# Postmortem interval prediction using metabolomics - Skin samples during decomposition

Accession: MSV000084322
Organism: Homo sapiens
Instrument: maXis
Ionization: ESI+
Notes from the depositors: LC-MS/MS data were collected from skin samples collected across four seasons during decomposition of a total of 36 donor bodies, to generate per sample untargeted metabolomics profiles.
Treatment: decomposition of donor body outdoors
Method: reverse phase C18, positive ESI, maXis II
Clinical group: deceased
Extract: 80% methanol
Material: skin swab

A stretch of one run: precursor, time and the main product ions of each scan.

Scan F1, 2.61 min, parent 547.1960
ms2 <- data.frame(mz_values = c(523.699, 371.156, 338.113, 337.099, 323.120, 307.163, 275.055, 233.080, 182.057, 149.066),
  intensity_values = c(0.10, 0.11, 0.34, 1.00, 0.10, 0.11, 0.10, 0.38, 0.12, 0.13))

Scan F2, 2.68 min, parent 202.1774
ms2 <- data.frame(mz_values = c(202.178, 185.121, 177.973, 167.101, 157.067, 143.107, 137.094, 128.081),
  intensity_values = c(1.00, 0.16, 0.07, 0.03, 0.07, 0.65, 0.08, 0.09))

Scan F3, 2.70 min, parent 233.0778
ms2 <- data.frame(mz_values = c(219.047, 215.132, 214.116, 205.769, 201.070, 186.147, 177.042, 162.062, 117.059),
  intensity_values = c(0.51, 1.00, 0.61, 0.81, 0.84, 0.60, 0.68, 0.70, 0.25))

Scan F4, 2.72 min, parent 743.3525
ms2 <- data.frame(mz_values = c(603.388, 324.147, 267.122, 265.109, 263.093, 257.990, 250.100, 249.111, 231.097, 141.080),
  intensity_values = c(0.14, 0.09, 0.83, 0.09, 0.09, 0.16, 0.23, 1.00, 0.09, 0.13))

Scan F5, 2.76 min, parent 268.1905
ms2 <- data.frame(mz_values = c(268.189, 250.077, 249.115, 249.080, 219.128, 194.101, 191.109, 169.077, 139.104, 135.123),
  intensity_values = c(1.00, 0.18, 0.50, 0.26, 0.20, 0.18, 0.15, 0.15, 0.16, 0.15))

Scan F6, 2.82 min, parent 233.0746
ms2 <- data.frame(mz_values = c(233.077, 217.113, 201.095, 196.130, 161.055),
  intensity_values = c(1.00, 0.14, 0.15, 0.18, 0.06))

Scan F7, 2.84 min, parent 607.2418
ms2 <- data.frame(mz_values = c(605.126, 366.146, 365.137, 337.090, 315.098, 295.156, 293.147, 291.114, 267.155, 262.095),
  intensity_values = c(0.43, 0.97, 1.00, 0.59, 0.36, 0.41, 0.59, 0.55, 0.38, 0.44))

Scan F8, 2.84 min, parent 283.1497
ms2 <- data.frame(mz_values = c(265.184, 265.136, 221.017, 206.128, 205.122, 199.211, 177.009, 163.133, 141.093, 133.077),
  intensity_values = c(0.38, 1.00, 0.44, 0.44, 0.70, 0.46, 0.48, 0.41, 0.55, 0.39))

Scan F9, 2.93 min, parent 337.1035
ms2 <- data.frame(mz_values = c(337.103, 335.187, 320.141, 287.115, 261.028, 255.076, 238.049, 197.112, 163.071, 107.084),
  intensity_values = c(1.00, 0.08, 0.04, 0.04, 0.05, 0.04, 0.04, 0.06, 0.03, 0.05))

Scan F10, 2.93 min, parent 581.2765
ms2 <- data.frame(mz_values = c(579.226, 565.158, 339.124, 337.095, 335.139, 268.155, 267.157, 267.112, 265.135, 207.075),
  intensity_values = c(0.04, 0.04, 0.04, 0.07, 0.06, 0.15, 1.00, 0.11, 0.08, 0.05))

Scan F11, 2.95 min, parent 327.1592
ms2 <- data.frame(mz_values = c(295.136, 283.085, 211.141, 189.090, 175.080, 169.075, 163.077, 138.067, 137.062, 133.055),
  intensity_values = c(0.80, 0.18, 0.17, 0.18, 0.16, 0.17, 1.00, 0.24, 0.93, 0.33))

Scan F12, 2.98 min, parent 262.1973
ms2 <- data.frame(mz_values = c(246.146, 245.137, 228.126, 227.162, 227.128, 209.149, 189.112, 171.100, 125.094, 97.103),
  intensity_values = c(0.06, 1.00, 0.10, 0.29, 0.82, 0.11, 0.35, 0.06, 0.11, 0.05))
